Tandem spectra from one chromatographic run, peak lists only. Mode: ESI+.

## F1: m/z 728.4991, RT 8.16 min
117.088 <19>, 175.128 <13>, 184.888 <15>, 206.875 <8>, 215.148 <11>, 226.954 <11>, 233.176 <10>, 244.160 <10>, 252.874 <13>, 331.226 <12>, 337.106 <8>, 445.268 <11>, 486.314 <8>, 621.426 <11>, 661.449 <9>, 686.435 <11>, 693.646 <8>, 725.499 <15>, 725.600 <15>, 725.671 <13>, 726.020 <108>, 726.164 <10>, 726.524 <80>, 728.499 <1000>

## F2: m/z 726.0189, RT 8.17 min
101.095 <152>, 108.088 <167>, 117.092 <412>, 159.133 <147>, 175.133 <255>, 184.887 <206>, 186.114 <157>, 215.159 <279>, 244.163 <373>, 252.877 <225>, 270.978 <181>, 299.732 <167>, 302.214 <191>, 430.909 <147>, 592.792 <181>, 640.492 <162>, 677.234 <250>, 679.657 <167>, 680.465 <177>, 699.958 <157>, 706.420 <157>, 708.195 <157>, 715.657 <157>, 722.503 <206>, 723.395 <382>, 723.494 <230>, 723.606 <544>, 726.012 <1000>

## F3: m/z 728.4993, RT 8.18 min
90.975 <9>, 117.089 <21>, 137.112 <6>, 175.133 <20>, 184.892 <11>, 186.124 <18>, 193.141 <6>, 215.144 <20>, 226.953 <13>, 233.176 <11>, 273.196 <19>, 302.212 <7>, 331.228 <7>, 362.922 <8>, 447.314 <7>, 456.840 <11>, 590.842 <7>, 603.394 <7>, 622.418 <11>, 684.687 <8>, 686.468 <7>, 717.509 <8>, 721.072 <7>, 725.482 <7>, 725.512 <9>, 726.018 <48>, 726.523 <57>, 728.499 <1000>

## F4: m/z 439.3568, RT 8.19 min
87.044 <27>, 99.047 <25>, 119.084 <22>, 149.098 <60>, 161.096 <32>, 164.923 <22>, 172.128 <22>, 200.153 <30>, 206.202 <24>, 216.923 <20>, 219.137 <22>, 219.177 <26>, 225.113 <28>, 227.142 <30>, 246.191 <23>, 254.889 <37>, 287.075 <21>, 287.228 <24>, 288.232 <29>, 301.218 <26>, 322.875 <29>, 337.103 <20>, 337.262 <24>, 348.249 <37>, 353.287 <19>, 422.377 <30>, 437.249 <55>, 439.358 <1000>

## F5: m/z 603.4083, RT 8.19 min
87.044 <34>, 99.059 <27>, 99.078 <31>, 158.961 <25>, 164.924 <31>, 171.136 <35>, 183.948 <34>, 184.888 <26>, 200.956 <35>, 204.017 <30>, 226.922 <36>, 226.954 <54>, 276.132 <25>, 289.147 <45>, 291.212 <29>, 293.204 <35>, 318.039 <32>, 329.256 <32>, 342.937 <31>, 400.902 <29>, 427.896 <29>, 430.928 <39>, 440.399 <39>, 463.919 <27>, 566.877 <26>, 600.892 <26>, 601.431 <100>, 603.411 <1000>

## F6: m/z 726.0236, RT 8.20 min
102.099 <230>, 117.084 <252>, 175.132 <289>, 184.887 <289>, 186.127 <267>, 244.163 <311>, 252.873 <274>, 273.184 <252>, 320.859 <244>, 323.048 <304>, 337.099 <267>, 365.131 <244>, 427.488 <230>, 503.310 <230>, 621.336 <252>, 655.995 <259>, 665.049 <304>, 666.455 <408>, 723.487 <452>, 724.032 <244>, 724.436 <237>, 724.471 <244>, 726.023 <1000>

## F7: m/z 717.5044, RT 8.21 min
81.016 <107>, 81.031 <122>, 101.097 <164>, 117.092 <1000>, 157.100 <84>, 175.133 <248>, 186.125 <340>, 215.146 <437>, 218.929 <89>, 233.169 <99>, 244.169 <186>, 273.183 <146>, 291.216 <146>, 302.209 <231>, 302.709 <97>, 320.880 <82>, 331.226 <77>, 336.323 <77>, 380.945 <72>, 430.916 <77>, 442.884 <74>, 447.900 <84>, 458.759 <94>, 466.780 <87>, 505.340 <74>, 653.057 <87>, 674.932 <84>, 679.472 <89>

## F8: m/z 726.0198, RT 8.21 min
117.091 <677>, 133.086 <324>, 170.101 <419>, 184.892 <1000>, 200.952 <857>, 213.121 <429>, 215.142 <533>, 244.159 <276>, 252.878 <467>, 273.179 <381>, 331.218 <314>, 346.789 <362>, 352.906 <314>, 418.283 <276>, 456.848 <381>, 524.826 <295>, 599.467 <343>, 611.025 <324>, 619.417 <295>, 679.447 <305>, 705.471 <314>, 717.493 <752>, 719.945 <286>, 720.507 <391>, 722.589 <838>, 722.951 <314>, 723.616 <286>, 726.022 <400>

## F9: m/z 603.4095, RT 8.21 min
82.945 <47>, 87.045 <64>, 99.046 <47>, 99.078 <51>, 128.950 <56>, 170.092 <47>, 203.135 <67>, 206.142 <80>, 242.843 <49>, 271.156 <51>, 282.836 <67>, 283.029 <51>, 293.207 <53>, 296.168 <53>, 311.293 <49>, 329.245 <91>, 330.857 <62>, 337.103 <58>, 351.246 <76>, 446.279 <67>, 532.821 <89>, 545.346 <67>, 557.251 <64>, 567.376 <53>, 585.247 <51>, 585.382 <51>, 601.423 <135>, 603.414 <1000>

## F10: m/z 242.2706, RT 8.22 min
85.099 <1000>, 99.117 <429>, 106.956 <612>, 165.091 <347>, 186.038 <980>, 217.928 <388>

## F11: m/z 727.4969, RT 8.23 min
81.035 <347>, 117.089 <1000>, 175.139 <300>, 184.885 <387>, 186.121 <333>, 194.123 <227>, 195.807 <240>, 200.953 <267>, 226.955 <460>, 229.136 <247>, 233.178 <333>, 264.179 <260>, 271.148 <280>, 311.726 <253>, 320.862 <560>, 337.097 <420>, 447.292 <354>, 524.823 <347>, 534.400 <233>, 543.170 <347>, 592.813 <273>, 599.469 <240>, 679.471 <293>, 719.946 <247>, 724.808 <413>, 725.011 <733>, 725.484 <253>, 725.800 <247>

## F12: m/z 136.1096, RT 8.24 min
97.996 <32>, 121.092 <101>, 136.112 <1000>

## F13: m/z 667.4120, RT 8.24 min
87.041 <806>, 90.977 <354>, 129.994 <174>, 168.077 <167>, 184.891 <201>, 226.167 <174>, 226.949 <271>, 238.939 <208>, 243.842 <194>, 337.099 <215>, 338.120 <201>, 344.798 <181>, 351.121 <194>, 354.888 <222>, 404.903 <257>, 446.716 <167>, 473.791 <167>, 497.221 <194>, 599.356 <174>, 599.421 <1000>, 599.474 <396>, 600.432 <882>, 602.452 <264>, 622.415 <181>, 641.471 <167>, 646.938 <188>, 664.441 <188>, 667.415 <625>

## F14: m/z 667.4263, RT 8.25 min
87.043 <202>, 90.975 <69>, 113.060 <100>, 158.963 <58>, 167.070 <71>, 200.118 <94>, 200.947 <96>, 226.952 <248>, 227.958 <65>, 229.146 <83>, 233.174 <60>, 258.164 <150>, 261.174 <60>, 311.187 <58>, 346.788 <75>, 556.849 <106>, 599.174 <67>, 599.426 <1000>, 600.434 <542>, 600.888 <71>, 601.426 <190>, 602.283 <60>, 611.753 <88>, 621.409 <288>, 622.417 <69>, 647.970 <67>, 664.489 <213>, 665.539 <60>

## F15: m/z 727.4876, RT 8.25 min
81.067 <60>, 117.091 <160>, 158.963 <126>, 175.086 <60>, 175.137 <60>, 184.885 <68>, 186.119 <60>, 226.875 <70>, 226.947 <74>, 243.161 <70>, 252.868 <68>, 320.861 <148>, 324.711 <72>, 331.231 <64>, 352.913 <58>, 387.234 <58>, 410.304 <56>, 417.784 <60>, 545.736 <56>, 592.824 <58>, 599.439 <120>, 600.429 <152>, 621.418 <102>, 685.442 <86>, 725.009 <72>, 725.491 <200>, 725.825 <82>, 727.492 <1000>

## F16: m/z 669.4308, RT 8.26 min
87.044 <58>, 90.976 <40>, 133.082 <13>, 145.082 <12>, 200.123 <18>, 203.129 <12>, 226.950 <20>, 262.173 <14>, 287.186 <25>, 287.683 <13>, 316.206 <12>, 417.240 <11>, 467.262 <12>, 587.290 <12>, 599.370 <15>, 599.430 <179>, 600.436 <101>, 601.431 <23>, 621.411 <55>, 622.414 <32>, 646.430 <25>, 646.934 <32>, 651.729 <11>, 666.461 <12>, 666.956 <129>, 667.073 <13>, 667.458 <120>, 669.432 <1000>

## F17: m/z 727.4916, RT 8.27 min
81.033 <89>, 87.041 <69>, 115.077 <51>, 162.945 <44>, 186.884 <74>, 213.146 <69>, 226.954 <80>, 256.969 <52>, 273.185 <66>, 304.175 <62>, 362.927 <44>, 365.087 <74>, 388.848 <48>, 420.915 <48>, 524.814 <64>, 590.684 <52>, 599.437 <138>, 600.425 <121>, 601.466 <51>, 616.215 <48>, 621.390 <52>, 679.167 <54>, 685.413 <46>, 712.666 <61>, 724.979 <77>, 725.482 <48>, 725.864 <44>, 727.493 <1000>

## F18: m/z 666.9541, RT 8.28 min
87.044 <195>, 158.959 <108>, 184.890 <71>, 200.118 <67>, 226.953 <130>, 229.139 <119>, 258.161 <110>, 319.213 <100>, 354.175 <67>, 362.929 <158>, 438.277 <67>, 475.320 <71>, 594.412 <125>, 599.425 <1000>, 600.429 <353>, 601.426 <67>, 601.456 <100>, 616.959 <84>, 617.436 <89>, 620.025 <78>, 621.409 <169>, 622.415 <80>, 646.433 <184>, 646.927 <141>, 647.069 <80>, 665.368 <87>, 665.449 <74>, 666.954 <656>

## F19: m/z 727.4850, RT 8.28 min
99.081 <85>, 117.089 <230>, 177.126 <148>, 215.141 <94>, 226.948 <164>, 252.877 <118>, 320.859 <230>, 333.197 <73>, 337.094 <79>, 353.909 <118>, 357.194 <82>, 381.383 <88>, 420.884 <76>, 421.897 <88>, 426.943 <82>, 446.301 <76>, 486.825 <97>, 488.926 <82>, 563.327 <76>, 592.813 <155>, 599.442 <115>, 659.587 <88>, 661.848 <127>, 668.474 <85>, 670.558 <100>, 725.004 <76>, 725.836 <112>, 727.494 <1000>

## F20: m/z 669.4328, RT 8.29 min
87.045 <97>, 90.976 <24>, 158.960 <14>, 200.092 <10>, 200.121 <21>, 203.123 <14>, 226.954 <34>, 229.142 <13>, 258.168 <32>, 287.179 <17>, 309.270 <10>, 337.110 <11>, 356.282 <10>, 359.207 <10>, 362.917 <21>, 599.243 <10>, 599.429 <82>, 600.435 <25>, 604.878 <10>, 646.424 <31>, 646.920 <17>, 659.429 <12>, 666.880 <11>, 666.956 <105>, 667.455 <131>, 667.792 <12>, 667.917 <13>, 669.431 <1000>

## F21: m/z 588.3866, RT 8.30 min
81.027 <28>, 99.075 <45>, 101.058 <58>, 142.947 <33>, 180.091 <37>, 184.890 <50>, 203.912 <33>, 206.137 <33>, 213.183 <32>, 215.170 <45>, 226.951 <63>, 252.891 <41>, 258.962 <35>, 320.861 <44>, 323.085 <28>, 337.102 <32>, 338.106 <44>, 387.789 <28>, 388.841 <50>, 412.926 <40>, 428.835 <33>, 456.775 <29>, 464.799 <33>, 495.331 <44>, 565.383 <85>, 585.414 <31>, 586.418 <129>, 588.384 <1000>

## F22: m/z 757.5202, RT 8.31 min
81.035 <15>, 108.086 <17>, 117.091 <44>, 175.128 <15>, 186.119 <19>, 226.955 <84>, 271.154 <18>, 294.937 <14>, 320.869 <19>, 337.006 <17>, 337.111 <16>, 365.135 <298>, 366.142 <47>, 371.233 <15>, 376.203 <16>, 506.330 <23>, 552.876 <27>, 621.448 <17>, 669.943 <25>, 670.287 <17>, 673.187 <21>, 690.801 <15>, 728.488 <15>, 754.554 <19>, 755.043 <109>, 755.551 <60>, 757.522 <1000>

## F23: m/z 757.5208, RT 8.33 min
117.089 <16>, 118.091 <10>, 175.133 <19>, 226.947 <29>, 284.813 <15>, 285.799 <10>, 286.081 <13>, 291.215 <14>, 331.694 <10>, 365.140 <88>, 366.139 <14>, 374.982 <10>, 389.248 <13>, 422.884 <13>, 446.262 <11>, 556.853 <11>, 621.420 <11>, 622.870 <11>, 678.589 <10>, 719.824 <12>, 747.045 <10>, 754.014 <12>, 754.568 <11>, 755.046 <42>, 755.549 <68>, 757.520 <1000>

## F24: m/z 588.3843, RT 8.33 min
90.980 <55>, 155.061 <28>, 157.119 <85>, 158.961 <59>, 184.884 <56>, 200.951 <39>, 235.161 <36>, 249.113 <33>, 252.868 <62>, 280.189 <33>, 284.905 <37>, 293.257 <36>, 295.187 <27>, 315.189 <28>, 352.896 <39>, 430.918 <50>, 454.843 <39>, 456.857 <27>, 458.865 <40>, 470.331 <38>, 480.057 <37>, 536.878 <35>, 546.342 <27>, 553.384 <28>, 585.505 <31>, 585.890 <38>, 586.396 <63>, 588.387 <1000>

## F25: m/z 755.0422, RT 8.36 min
117.089 <881>, 158.962 <506>, 175.131 <464>, 184.889 <232>, 226.951 <607>, 233.177 <232>, 264.922 <220>, 273.188 <310>, 275.139 <238>, 302.704 <214>, 331.208 <196>, 337.114 <196>, 352.198 <196>, 360.745 <185>, 365.135 <363>, 389.238 <232>, 447.312 <185>, 730.777 <208>, 736.491 <208>, 747.027 <262>, 755.046 <1000>

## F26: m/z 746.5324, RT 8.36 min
81.034 <286>, 115.074 <185>, 117.089 <1000>, 175.128 <498>, 215.145 <705>, 226.944 <207>, 233.183 <203>, 244.165 <899>, 255.163 <141>, 256.134 <154>, 256.167 <159>, 273.188 <370>, 320.861 <167>, 331.237 <229>, 356.361 <137>, 356.899 <141>, 429.278 <185>, 472.896 <194>, 474.834 <132>, 497.217 <137>, 540.884 <190>, 603.416 <132>, 660.856 <194>, 737.509 <137>, 742.898 <167>, 743.067 <141>, 743.512 <220>, 744.846 <917>

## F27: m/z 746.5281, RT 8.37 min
81.029 <93>, 101.098 <84>, 117.090 <268>, 175.131 <280>, 180.199 <84>, 186.124 <203>, 200.953 <101>, 215.143 <106>, 216.924 <115>, 226.950 <127>, 233.173 <77>, 235.152 <101>, 244.164 <163>, 274.196 <81>, 291.212 <131>, 325.211 <74>, 331.210 <83>, 345.240 <72>, 447.291 <126>, 472.904 <90>, 546.832 <97>, 621.409 <72>, 635.429 <77>, 679.467 <79>, 743.469 <74>, 744.485 <86>, 744.527 <135>, 744.845 <1000>

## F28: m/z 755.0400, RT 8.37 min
117.091 <648>, 158.965 <575>, 175.134 <403>, 226.948 <410>, 233.171 <288>, 273.199 <403>, 337.108 <230>, 338.093 <331>, 362.930 <460>, 365.116 <266>, 365.143 <338>, 438.191 <503>, 446.738 <237>, 447.296 <223>, 563.365 <288>, 622.419 <259>, 646.427 <237>, 729.034 <223>, 746.538 <245>, 747.551 <252>, 751.511 <345>, 752.136 <453>, 752.537 <396>, 755.036 <1000>

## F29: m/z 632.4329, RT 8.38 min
90.976 <73>, 99.081 <94>, 157.123 <50>, 158.965 <89>, 199.924 <27>, 200.953 <50>, 216.927 <28>, 218.899 <31>, 226.947 <134>, 227.948 <44>, 264.185 <24>, 267.195 <22>, 289.897 <22>, 320.859 <28>, 331.074 <22>, 362.849 <26>, 362.926 <99>, 369.845 <24>, 430.916 <99>, 492.545 <31>, 498.900 <40>, 521.202 <30>, 561.373 <24>, 587.291 <26>, 629.463 <45>, 629.959 <27>, 630.447 <24>, 632.431 <1000>

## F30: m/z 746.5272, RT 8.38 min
81.030 <220>, 87.043 <181>, 117.096 <405>, 157.128 <138>, 158.966 <197>, 175.108 <178>, 175.138 <342>, 184.892 <184>, 186.127 <293>, 200.950 <197>, 215.145 <372>, 226.949 <316>, 233.174 <250>, 252.879 <178>, 255.166 <141>, 273.178 <197>, 331.215 <132>, 360.237 <168>, 360.755 <145>, 445.285 <128>, 447.291 <168>, 603.403 <151>, 694.914 <250>, 737.509 <158>, 744.510 <418>, 744.794 <220>, 744.843 <1000>, 746.527 <178>

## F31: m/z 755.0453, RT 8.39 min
81.035 <209>, 115.079 <204>, 117.091 <644>, 186.124 <461>, 215.144 <335>, 226.952 <398>, 244.164 <382>, 268.264 <194>, 268.959 <204>, 273.182 <272>, 284.813 <194>, 320.856 <225>, 337.103 <189>, 346.787 <230>, 389.269 <189>, 437.191 <183>, 445.280 <220>, 661.437 <189>, 711.892 <230>, 734.501 <204>, 742.088 <262>, 746.527 <230>, 747.031 <220>, 748.040 <199>, 751.515 <272>, 752.515 <230>, 752.550 <225>, 755.038 <1000>

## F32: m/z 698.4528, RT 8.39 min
81.033 <46>, 87.025 <49>, 158.958 <83>, 184.890 <45>, 226.952 <213>, 270.972 <39>, 303.066 <43>, 323.216 <46>, 337.093 <73>, 346.786 <46>, 362.927 <134>, 379.665 <49>, 386.251 <48>, 406.265 <43>, 406.955 <39>, 414.311 <40>, 422.883 <67>, 427.070 <49>, 457.274 <42>, 473.304 <40>, 561.112 <39>, 669.436 <55>, 674.337 <45>, 675.342 <43>, 689.444 <40>, 695.977 <77>, 696.467 <82>, 698.455 <1000>

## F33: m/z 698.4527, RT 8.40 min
87.044 <60>, 90.977 <17>, 115.060 <15>, 158.962 <19>, 175.133 <34>, 200.123 <60>, 226.954 <50>, 230.934 <15>, 294.943 <32>, 304.201 <15>, 326.210 <17>, 337.095 <26>, 400.313 <16>, 418.943 <15>, 424.919 <20>, 430.909 <48>, 459.544 <19>, 498.848 <16>, 498.907 <20>, 515.040 <21>, 566.874 <19>, 667.541 <18>, 675.467 <21>, 675.949 <33>, 695.790 <16>, 695.980 <145>, 696.471 <132>, 698.456 <1000>

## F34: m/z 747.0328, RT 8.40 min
81.030 <134>, 99.079 <97>, 117.091 <264>, 157.123 <66>, 175.133 <236>, 186.120 <92>, 200.951 <71>, 215.143 <243>, 226.953 <92>, 244.172 <99>, 273.187 <257>, 286.844 <99>, 291.217 <129>, 313.196 <63>, 360.250 <85>, 389.251 <65>, 423.890 <63>, 447.301 <65>, 466.298 <65>, 563.374 <94>, 702.816 <66>, 722.574 <68>, 744.494 <153>, 744.781 <77>, 744.851 <696>, 745.182 <1000>, 745.452 <111>, 745.523 <758>

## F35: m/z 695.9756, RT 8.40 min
81.031 <153>, 87.042 <275>, 216.919 <378>, 224.881 <189>, 226.949 <230>, 287.183 <194>, 294.949 <171>, 337.110 <243>, 352.892 <162>, 365.139 <140>, 420.883 <329>, 488.866 <180>, 494.921 <171>, 556.869 <158>, 591.360 <144>, 646.418 <194>, 662.458 <153>, 675.443 <446>, 675.945 <261>, 676.454 <234>, 687.654 <176>, 689.721 <144>, 692.434 <158>, 692.490 <243>, 693.465 <144>, 694.031 <167>, 694.439 <149>, 695.973 <1000>

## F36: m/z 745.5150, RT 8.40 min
87.044 <335>, 117.094 <324>, 157.103 <303>, 158.958 <276>, 175.132 <206>, 186.123 <741>, 215.139 <395>, 219.098 <189>, 224.155 <211>, 226.952 <184>, 233.168 <568>, 244.160 <384>, 264.181 <189>, 273.164 <184>, 294.770 <206>, 316.224 <178>, 320.869 <562>, 325.232 <243>, 336.931 <195>, 467.316 <384>, 472.913 <243>, 505.336 <324>, 603.918 <184>, 621.420 <265>, 737.513 <173>, 742.533 <184>, 743.520 <189>, 745.521 <1000>

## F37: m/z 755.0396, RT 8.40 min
115.079 <192>, 117.089 <446>, 158.964 <192>, 175.134 <237>, 226.947 <226>, 244.165 <435>, 273.189 <282>, 346.788 <232>, 365.136 <220>, 366.144 <226>, 468.178 <243>, 621.415 <198>, 679.495 <271>, 713.533 <215>, 716.819 <181>, 720.501 <198>, 736.493 <203>, 739.163 <198>, 751.497 <203>, 751.625 <311>, 751.861 <232>, 752.559 <209>, 755.047 <1000>

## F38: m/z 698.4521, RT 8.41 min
81.030 <11>, 87.043 <86>, 90.977 <22>, 158.962 <28>, 200.115 <23>, 200.948 <27>, 213.115 <18>, 226.884 <13>, 226.950 <32>, 229.140 <21>, 255.162 <11>, 258.164 <14>, 266.152 <10>, 316.692 <11>, 337.104 <32>, 362.928 <16>, 365.134 <14>, 371.229 <10>, 430.906 <17>, 457.271 <10>, 541.818 <10>, 648.382 <13>, 662.464 <12>, 675.445 <17>, 675.942 <15>, 695.975 <97>, 696.482 <116>, 698.452 <1000>

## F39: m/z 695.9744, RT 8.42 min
87.044 <767>, 133.081 <125>, 158.966 <470>, 182.127 <129>, 216.919 <221>, 226.944 <269>, 252.873 <141>, 261.168 <129>, 294.962 <157>, 305.222 <125>, 320.214 <129>, 320.861 <149>, 345.741 <145>, 362.923 <185>, 399.112 <129>, 399.238 <153>, 420.891 <241>, 503.322 <145>, 635.230 <169>, 652.960 <229>, 655.007 <169>, 675.416 <209>, 675.455 <293>, 677.973 <133>, 692.536 <141>, 693.487 <169>, 694.079 <137>, 695.979 <1000>

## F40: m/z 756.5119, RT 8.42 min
117.093 <91>, 133.063 <45>, 158.963 <88>, 216.931 <62>, 218.936 <55>, 226.950 <209>, 244.173 <46>, 250.252 <55>, 273.162 <58>, 294.945 <56>, 310.712 <45>, 415.805 <46>, 418.943 <49>, 447.284 <49>, 507.934 <49>, 517.346 <49>, 603.388 <42>, 679.448 <43>, 700.750 <50>, 706.675 <50>, 720.492 <53>, 727.955 <62>, 746.537 <49>, 747.018 <49>, 753.487 <49>, 754.020 <101>, 754.524 <117>, 756.509 <1000>

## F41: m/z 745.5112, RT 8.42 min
90.978 <123>, 115.074 <104>, 117.092 <322>, 118.093 <95>, 157.126 <99>, 158.963 <85>, 175.134 <215>, 186.125 <199>, 215.140 <203>, 226.927 <92>, 226.951 <180>, 243.169 <90>, 273.194 <111>, 421.956 <95>, 487.320 <111>, 505.318 <168>, 540.904 <111>, 564.387 <106>, 622.422 <116>, 669.115 <90>, 679.458 <177>, 742.430 <99>, 742.487 <113>, 742.604 <87>, 743.017 <97>, 743.195 <170>, 743.539 <170>, 745.521 <1000>

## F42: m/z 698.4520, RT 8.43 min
81.032 <15>, 87.043 <99>, 100.087 <9>, 101.097 <9>, 200.121 <13>, 203.128 <17>, 226.951 <46>, 287.182 <11>, 316.202 <12>, 337.098 <15>, 337.215 <9>, 362.926 <9>, 418.256 <11>, 430.911 <27>, 490.870 <13>, 568.842 <10>, 652.940 <9>, 669.432 <9>, 675.448 <37>, 675.953 <25>, 676.453 <22>, 676.962 <10>, 695.975 <98>, 696.351 <10>, 696.477 <119>, 696.929 <25>, 698.452 <1000>

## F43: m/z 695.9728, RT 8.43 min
87.044 <716>, 158.952 <152>, 200.122 <237>, 226.950 <303>, 229.145 <222>, 257.162 <148>, 259.160 <140>, 320.864 <175>, 337.099 <206>, 403.264 <132>, 417.251 <167>, 430.910 <152>, 488.872 <136>, 588.731 <140>, 607.319 <167>, 646.426 <218>, 653.835 <144>, 675.442 <553>, 675.957 <424>, 676.452 <284>, 676.976 <191>, 692.485 <202>, 693.466 <198>, 693.991 <210>, 694.120 <136>, 695.982 <1000>

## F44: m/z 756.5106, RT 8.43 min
90.966 <36>, 115.075 <51>, 117.091 <123>, 226.808 <45>, 226.956 <85>, 273.185 <43>, 299.050 <35>, 331.193 <33>, 331.247 <60>, 331.738 <33>, 346.786 <38>, 352.909 <40>, 445.276 <40>, 456.800 <36>, 534.869 <36>, 556.913 <48>, 649.259 <33>, 668.797 <54>, 684.411 <51>, 690.125 <33>, 750.617 <34>, 750.850 <34>, 753.813 <45>, 754.035 <125>, 754.177 <59>, 754.527 <44>, 756.510 <1000>

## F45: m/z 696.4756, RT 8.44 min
87.044 <788>, 128.954 <160>, 145.085 <193>, 184.888 <316>, 200.120 <217>, 216.921 <340>, 226.952 <538>, 252.876 <179>, 258.166 <278>, 261.183 <160>, 284.166 <175>, 313.197 <307>, 319.214 <151>, 337.106 <156>, 421.808 <165>, 477.914 <151>, 506.756 <179>, 530.137 <156>, 556.777 <156>, 604.297 <184>, 626.080 <151>, 647.915 <151>, 675.437 <444>, 675.942 <316>, 676.166 <151>, 691.019 <288>, 692.272 <156>, 696.475 <1000>

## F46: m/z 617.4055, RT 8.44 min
87.042 <36>, 135.071 <47>, 156.096 <57>, 157.125 <31>, 158.969 <39>, 175.128 <29>, 206.136 <72>, 226.948 <60>, 232.982 <41>, 252.879 <29>, 265.967 <31>, 295.188 <58>, 323.258 <39>, 337.095 <33>, 413.260 <29>, 446.859 <28>, 446.901 <48>, 457.837 <39>, 544.356 <31>, 548.332 <28>, 573.377 <44>, 574.367 <32>, 595.771 <61>, 612.929 <34>, 615.445 <41>, 615.488 <32>, 615.575 <105>, 617.408 <1000>

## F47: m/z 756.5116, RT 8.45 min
155.063 <66>, 184.888 <59>, 215.104 <61>, 216.921 <153>, 226.951 <91>, 270.973 <61>, 291.211 <74>, 301.204 <57>, 312.224 <74>, 369.891 <59>, 387.235 <55>, 389.244 <110>, 418.864 <55>, 420.880 <95>, 432.965 <62>, 447.287 <55>, 633.556 <59>, 689.773 <64>, 698.425 <62>, 737.499 <57>, 754.039 <140>, 754.162 <102>, 754.535 <104>, 754.837 <55>, 756.507 <1000>

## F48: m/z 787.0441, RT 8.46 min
99.076 <61>, 158.963 <187>, 176.140 <61>, 184.890 <104>, 226.949 <293>, 243.940 <80>, 244.152 <56>, 252.874 <59>, 303.208 <61>, 338.125 <59>, 352.907 <82>, 355.245 <59>, 378.798 <59>, 378.910 <87>, 409.250 <58>, 515.891 <70>, 663.840 <67>, 743.852 <59>, 757.505 <98>, 757.551 <74>, 758.027 <182>, 758.543 <61>, 763.534 <89>, 770.134 <72>, 785.101 <65>, 785.218 <78>, 785.530 <67>, 787.040 <1000>

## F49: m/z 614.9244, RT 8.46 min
90.975 <338>, 99.076 <480>, 139.075 <584>, 140.068 <338>, 184.890 <351>, 215.165 <389>, 226.951 <454>, 235.160 <441>, 264.184 <428>, 322.228 <377>, 337.102 <571>, 381.007 <377>, 430.758 <377>, 503.300 <338>, 578.880 <441>, 583.365 <351>, 594.403 <831>, 594.898 <545>, 605.783 <389>, 609.553 <364>, 611.387 <844>, 611.902 <935>, 612.374 <519>, 612.418 <1000>, 612.905 <545>, 613.342 <402>, 613.380 <454>, 614.932 <611>

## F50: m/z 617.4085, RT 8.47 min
81.031 <31>, 92.991 <23>, 99.081 <22>, 184.890 <21>, 206.134 <28>, 216.930 <29>, 233.820 <22>, 258.162 <25>, 302.062 <27>, 373.263 <22>, 409.276 <27>, 414.074 <22>, 480.850 <26>, 481.879 <24>, 536.303 <22>, 558.693 <23>, 565.949 <31>, 586.364 <22>, 594.403 <32>, 594.896 <52>, 595.405 <22>, 596.410 <27>, 614.391 <31>, 614.928 <41>, 615.066 <28>, 615.445 <39>, 615.582 <36>, 617.407 <1000>

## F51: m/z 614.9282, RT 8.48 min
99.083 <170>, 184.889 <190>, 196.104 <150>, 215.169 <209>, 226.954 <203>, 231.055 <150>, 249.856 <203>, 284.835 <196>, 311.926 <170>, 337.106 <209>, 346.881 <163>, 396.991 <157>, 411.277 <170>, 429.351 <190>, 515.318 <255>, 515.355 <163>, 545.908 <170>, 559.350 <177>, 565.897 <261>, 578.900 <163>, 594.919 <248>, 611.301 <163>, 611.397 <719>, 611.814 <190>, 611.894 <1000>, 612.400 <235>, 612.886 <170>, 614.931 <562>

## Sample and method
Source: Homo sapiens
Instrument: maXis
Material: feces
Dataset: Danone fermentation study
MassIVE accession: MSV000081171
